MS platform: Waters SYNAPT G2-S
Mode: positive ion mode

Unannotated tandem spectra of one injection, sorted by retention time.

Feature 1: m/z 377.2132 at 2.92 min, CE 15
large, >15%: m/z 116.0063 199.0839 249.9165 294.7950 300.2260 307.1171 377.2150
small, <15%: m/z 150.9133 255.1848 322.1947

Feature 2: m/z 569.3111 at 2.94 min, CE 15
large, >15%: m/z 569.3113

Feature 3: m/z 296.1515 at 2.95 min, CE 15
large, >15%: m/z 94.9715 120.8804 132.9050 178.9094 187.8766 206.0032 214.9196 227.8830 238.8777 268.8358

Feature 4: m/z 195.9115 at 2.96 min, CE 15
large, >15%: m/z 72.9369 113.9636 120.9558 129.0237 136.9319 138.9639 139.8682 154.0685 156.8862 156.9790

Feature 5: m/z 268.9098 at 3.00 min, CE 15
large, >15%: m/z 56.9548 85.9965 95.9650 110.9872 121.0642 123.9885 144.9836 152.9988 156.9815 172.8643

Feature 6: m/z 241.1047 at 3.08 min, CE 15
large, >15%: m/z 53.9457 57.0508 64.0690 72.9365 83.9299 93.0711 110.9329 115.0098 132.9026 184.8883

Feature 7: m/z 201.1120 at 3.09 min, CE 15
large, >15%: m/z 71.9297 79.0534 94.0191 111.0887 140.9624 142.8932 145.8784 161.0838 179.9382 190.0275

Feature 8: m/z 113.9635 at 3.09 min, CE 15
large, >15%: m/z 105.4664

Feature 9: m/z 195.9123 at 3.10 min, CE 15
large, >15%: m/z 78.9831 100.9571 108.1182 110.0208 113.9633 116.9251 120.9524 138.9625 153.0741 188.8619

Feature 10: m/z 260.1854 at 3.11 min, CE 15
large, >15%: m/z 94.0721 133.0162 133.9093 143.8587 165.9075 185.9078 199.9304 206.1674 214.8490 222.0532

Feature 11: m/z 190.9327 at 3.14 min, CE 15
large, >15%: m/z 60.8883 72.9374 93.0564 104.9605 119.0877 132.9079 135.0445 148.0090 150.9109 151.9543

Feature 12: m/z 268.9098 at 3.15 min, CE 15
large, >15%: m/z 87.9838 112.0004 116.0557 135.0461 166.9324 167.9222 194.8678 232.0964 249.8770 253.0527

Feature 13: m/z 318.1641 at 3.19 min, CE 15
large, >15%: m/z 180.2133 201.8251 205.8927 210.8719 214.8570 226.8983 233.0550 239.0361 258.8505 318.1646

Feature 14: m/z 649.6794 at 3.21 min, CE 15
large, >15%: m/z 84.0438 110.0221 147.0746 172.8394 176.9967 269.2031 272.9520 287.7522 436.0352 612.0406

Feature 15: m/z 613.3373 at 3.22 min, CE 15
large, >15%: m/z 613.3364
small, <15%: m/z 185.0384 343.8645 365.8047 412.6625 420.8129 513.0696 521.8279 536.8178 560.9835

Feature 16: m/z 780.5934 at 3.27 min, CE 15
large, >15%: m/z 165.9217 271.3095 325.0957 495.2867 632.8249 661.9668 756.0070 776.9970 777.1797 780.5930

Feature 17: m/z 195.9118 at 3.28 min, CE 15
large, >15%: m/z 74.0953 74.0985 114.9407 128.9002 136.0498 138.0679 140.9145 156.9846 166.9070 194.0307

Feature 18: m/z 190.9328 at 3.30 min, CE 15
large, >15%: m/z 96.0646 107.0487 132.9032 135.0436 150.9132 172.9828

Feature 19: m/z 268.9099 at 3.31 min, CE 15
large, >15%: m/z 133.9043 157.9940 191.9257 209.9926 210.8799 211.8789 226.8755 228.8878 231.8234 241.0405

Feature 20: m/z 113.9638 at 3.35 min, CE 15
large, >15%: m/z 63.9156 65.9803 67.0237 74.1006 85.9024

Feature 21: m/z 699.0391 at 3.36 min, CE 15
large, >15%: m/z 142.1832 222.9997 354.1585 376.1277 447.2548 448.6958 481.7298 575.7878 693.3631 694.0606

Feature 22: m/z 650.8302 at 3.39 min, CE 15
large, >15%: m/z 86.0966 237.0189 302.7495 387.2527 388.2572 398.8971 413.3721 448.9858 510.7524 569.0734

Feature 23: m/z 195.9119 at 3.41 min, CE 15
large, >15%: m/z 94.0847 121.1551 138.8183 147.1742 156.0204 158.9156 167.0154 168.9916 174.0989 186.9132

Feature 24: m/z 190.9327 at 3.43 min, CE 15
large, >15%: m/z 81.0322 90.9008 107.0492 110.9761 122.9672 134.8910 135.0436 138.9418 147.0479 159.9503

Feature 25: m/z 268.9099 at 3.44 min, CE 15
large, >15%: m/z 68.9428 88.9536 90.9506 109.9671 141.0420 153.8599 155.8585 169.0768 195.0487 198.9698

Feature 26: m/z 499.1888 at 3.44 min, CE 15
large, >15%: m/z 499.1874
small, <15%: m/z 117.0283 235.0223 342.8154 397.2579 413.2519 417.9881 463.2112 464.2092 488.7775

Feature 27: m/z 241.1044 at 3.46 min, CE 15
large, >15%: m/z 51.0209 89.9405 96.9622 108.9891 132.9013 195.8637 217.2631 222.9640 232.2701 241.1025

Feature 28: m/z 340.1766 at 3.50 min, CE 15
large, >15%: m/z 110.0962 145.0906 151.9245 164.8667 169.9931 176.9559 189.8728 206.8206 210.0959 217.8600

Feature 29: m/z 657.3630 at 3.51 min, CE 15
large, >15%: m/z 116.0165 270.1952 331.8296 391.8162 413.9337 511.6941 559.6806 565.8707 657.3582 657.3696

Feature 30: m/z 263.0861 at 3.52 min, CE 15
large, >15%: m/z 125.1344 130.0645 133.9082 133.9132 151.9196 156.8910 158.9017 166.0361 174.9562 185.0623
